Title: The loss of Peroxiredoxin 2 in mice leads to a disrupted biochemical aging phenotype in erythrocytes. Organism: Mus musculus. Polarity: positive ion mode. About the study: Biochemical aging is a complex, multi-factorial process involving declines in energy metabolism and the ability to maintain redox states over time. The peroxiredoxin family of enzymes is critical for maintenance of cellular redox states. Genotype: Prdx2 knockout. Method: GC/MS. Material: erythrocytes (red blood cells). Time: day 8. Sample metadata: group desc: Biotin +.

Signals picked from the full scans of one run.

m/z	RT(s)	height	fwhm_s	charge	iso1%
354.2	1061	6.0e4	1	-	-
124.9	1061	6.0e4	2	-	-
279.7	1061	8.7e4	2	-	-
134.5	1061	7.8e4	1	-	-
283.7	1061	7.4e4	2	-	-
269.1	1061	6.9e4	3	-	-
72.2	1061	2.3e5	4	-	-
57.1	1061	7.9e4	4	-	-
121.0	1061	7.4e4	2	-	-
223.0	1061	6.9e4	2	-	-
204.2	1062	1.1e5	2	-	-
55.2	1062	1.0e5	2	-	-
70.9	1062	7.0e4	2	-	-
96.5	1062	1.2e5	1	-	-
344.0	1062	8.7e4	3	-	-
250.8	1062	6.8e4	3	-	-
324.3	1062	7.3e4	1	-	-
430.8	1062	6.6e4	3	-	-
87.0	1063	6.4e4	2	-	-
197.2	1063	1.2e5	1	-	-
326.0	1063	1.2e5	2	-	-
203.1	1063	6.8e4	4	-	-
89.1	1063	5.9e4	3	-	-
223.1	1063	7.2e4	3	-	-
210.1	1064	1.0e5	3	-	-
222.1	1064	7.6e4	2	-	-
503.2	1064	7.4e4	3	1	48
239.1	1064	7.0e4	1	-	-
280.1	1064	1.6e5	4	-	-
284.1	1064	6.6e4	2	-	-
324.1	1064	6.3e4	2	-	-
264.6	1065	6.7e4	1	-	-
357.1	1065	7.4e4	3	-	-
103.1	1065	6.9e4	2	-	-
70.8	1065	6.0e4	3	-	-
147.9	1065	1.2e5	2	-	-
279.5	1065	1.1e5	1	-	-
95.2	1065	7.2e4	2	-	-
339.9	1066	1.2e5	3	-	-
97.2	1066	7.2e4	1	-	-
178.3	1066	5.9e4	1	-	-
268.1	1066	1.0e5	4	-	-
190.0	1066	7.7e4	4	-	-
66.5	1066	7.2e4	2	-	-
117.1	1067	7.8e4	3	-	-
339.0	1067	6.8e4	1	-	-
264.0	1067	5.9e4	2	-	-
248.7	1067	1.1e5	3	-	-
125.3	1067	9.2e4	1	-	-
279.1	1067	8.6e4	1	-	-
416.2	1067	7.9e4	2	-	-
415.1	1067	1.5e5	7	1	40
431.1	1067	8.9e4	3	-	-
96.6	1068	1.3e5	2	-	-
344.1	1068	7.7e4	2	-	-
205.2	1068	2.2e5	4	-	-
328.1	1068	9.1e4	2	-	-
103.0	1068	7.2e4	6	-	-
279.5	1068	6.9e4	2	-	-
239.2	1069	8.5e4	4	-	-
399.1	1069	7.9e4	2	-	-
91.0	1069	6.9e4	2	-	-
204.2	1069	8.3e4	5	-	-
355.4	1069	9.8e4	2	-	-
188.9	1069	6.8e4	5	-	-
134.1	1069	6.1e4	5	-	-
95.3	1069	8.9e4	2	-	-
145.4	1069	7.7e4	4	-	-
340.2	1070	8.0e4	4	-	-
414.7	1070	7.2e4	2	-	-
354.8	1070	1.6e5	2	-	-
146.2	1070	1.3e5	2	-	-
269.1	1070	7.6e4	6	-	-
69.1	1070	6.6e4	2	-	-
97.1	1070	9.7e4	2	-	-
195.2	1070	8.7e4	2	-	-
132.3	1070	6.9e4	2	-	-
177.0	1071	1.5e5	6	-	-
311.0	1071	6.8e4	1	-	-
133.2	1071	1.7e5	2	-	-
354.0	1071	7.9e4	1	-	-
220.5	1071	7.8e4	2	-	-
71.7	1071	1.3e5	2	-	-
295.1	1071	1.0e5	5	-	-
416.1	1071	7.1e4	3	-	-
268.1	1072	8.7e4	2	-	-
329.1	1072	9.0e4	1	-	-
284.1	1072	6.3e4	3	-	-
339.7	1072	7.1e4	4	-	-
220.1	1073	6.3e4	4	-	-
57.2	1073	7.1e4	1	-	-
223.0	1073	1.0e5	2	-	-
475.5	1073	5.9e4	2	-	-
203.5	1073	5.9e4	8	-	-
426.4	1074	7.8e4	1	-	-
249.1	1074	1.4e5	1	-	-
190.4	1074	1.1e5	4	-	-
323.4	1074	6.3e4	3	-	-
340.2	1074	1.1e5	4	-	-
71.2	1074	7.6e4	6	-	-
